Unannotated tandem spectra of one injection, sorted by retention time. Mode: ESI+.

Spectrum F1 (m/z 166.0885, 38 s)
mzs = { 77.040,79.059,91.058,93.071,95.053,102.048,103.056,104.060,105.044,118.065,119.078,120.080,121.095,122.095 };
intensities = { 16,7,11,8,27,6,100,8,8,8,5,85,6,7 };

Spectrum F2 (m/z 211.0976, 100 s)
mzs = { 70.066,81.044,84.963,93.049,98.057,102.971,107.892,110.073,127.082,136.081,138.133,142.049,145.057,166.953,168.068,169.070,176.042,183.093,184.104,184.965,196.064,197.062 };
intensities = { 10,12,9,10,10,12,10,24,10,9,11,12,11,11,100,40,10,93,11,12,78,28 };

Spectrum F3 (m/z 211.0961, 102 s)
mzs = { 77.044,81.050,82.051,98.057,110.072,117.063,129.073,133.086,136.952,143.069,155.153,156.079,168.069,169.071,179.066,182.081,183.090,184.095,196.063,197.072,198.062,205.148 };
intensities = { 4,5,4,4,11,5,3,4,5,4,8,6,100,13,4,4,56,8,38,5,4,3 };

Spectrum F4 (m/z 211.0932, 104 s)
mzs = { 70.068,93.036,110.072,111.076,114.089,138.134,139.057,142.049,143.061,166.065,168.069,169.072,172.065,181.085,182.079,183.091,184.096,193.084,194.126,196.064,197.071,209.065 };
intensities = { 1,2,7,2,2,2,2,2,2,2,100,16,1,3,16,35,9,2,1,32,7,2 };

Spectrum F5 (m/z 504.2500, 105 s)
mzs = { 86.095,113.070,133.057,136.074,147.076,157.129,198.125,200.185,229.109,233.127,233.218,234.124,241.090,244.130,245.134,247.105,261.125,262.167,281.298,298.134,310.105,349.146 };
intensities = { 7,7,7,11,10,6,7,6,6,22,6,9,6,100,26,7,6,8,10,6,7,7 };

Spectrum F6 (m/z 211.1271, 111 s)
mzs = { 68.053,83.061,84.084,93.055,110.072,114.096,120.075,127.046,130.067,146.073,153.065,155.153,156.067,159.052,163.015,168.070,169.070,170.073,182.087,183.095,196.064,207.120 };
intensities = { 8,10,6,6,19,11,10,6,6,7,7,8,6,7,6,100,8,6,13,29,33,7 };

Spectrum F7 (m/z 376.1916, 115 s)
mzs = { 70.068,115.085,116.076,120.076,127.089,129.102,136.077,157.105,164.065,172.073,187.100,205.094,229.148,233.125,234.124,235.124,240.150,260.240,262.115,312.191,324.134,355.162 };
intensities = { 11,10,9,9,10,21,52,10,10,10,17,9,10,100,10,9,9,10,10,11,9,10 };

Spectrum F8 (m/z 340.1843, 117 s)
mzs = { 70.067,110.073,130.050,155.088,165.075,175.097,176.085,190.065,227.094,234.094,235.085,247.085,249.094,258.157,266.129,271.097,289.112,304.104,305.135,322.104,323.142,324.157 };
intensities = { 30,100,23,52,21,14,15,35,14,14,34,18,41,15,73,18,20,16,48,20,47,26 };

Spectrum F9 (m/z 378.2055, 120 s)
mzs = { 70.066,86.059,102.048,116.072,119.054,122.053,126.064,130.110,136.076,140.035,157.103,178.061,185.121,187.078,190.124,217.094,233.120,235.145,237.049,279.121,312.189,316.162 };
intensities = { 12,12,14,33,19,16,13,21,100,14,12,16,15,13,17,19,19,28,12,21,14,13 };

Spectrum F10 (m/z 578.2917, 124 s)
mzs = { 86.101,155.087,157.094,167.085,185.091,203.106,217.122,226.126,229.157,235.113,249.093,259.085,266.128,312.193,314.170,315.150,331.154,332.125,350.155,376.189,377.172,428.210 };
intensities = { 13,16,15,12,18,13,37,13,100,21,14,15,13,14,22,23,12,18,12,19,12,15 };

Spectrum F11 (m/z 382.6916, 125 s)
mzs = { 70.067,110.068,140.073,147.113,149.022,155.089,167.082,178.050,181.096,185.089,195.078,206.101,215.132,217.133,226.161,229.155,244.164,245.157,259.135,264.140,266.122,363.183 };
intensities = { 38,20,16,34,17,67,37,16,26,26,22,32,25,26,18,23,100,23,20,34,28,17 };

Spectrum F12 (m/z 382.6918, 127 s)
mzs = { 70.065,86.097,110.071,120.085,127.090,136.070,147.112,155.085,167.083,169.136,185.094,195.075,215.142,217.132,226.149,233.107,244.165,259.135,264.132,266.122,272.161,341.215 };
intensities = { 47,27,100,20,24,24,28,29,51,25,39,28,29,71,31,25,78,36,69,56,26,22 };

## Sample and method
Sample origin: Pseudomonas aeruginosa
Instrument: microTOF LC
Extract: ethyl acetate/methanol
Strain: PA14
Genotype: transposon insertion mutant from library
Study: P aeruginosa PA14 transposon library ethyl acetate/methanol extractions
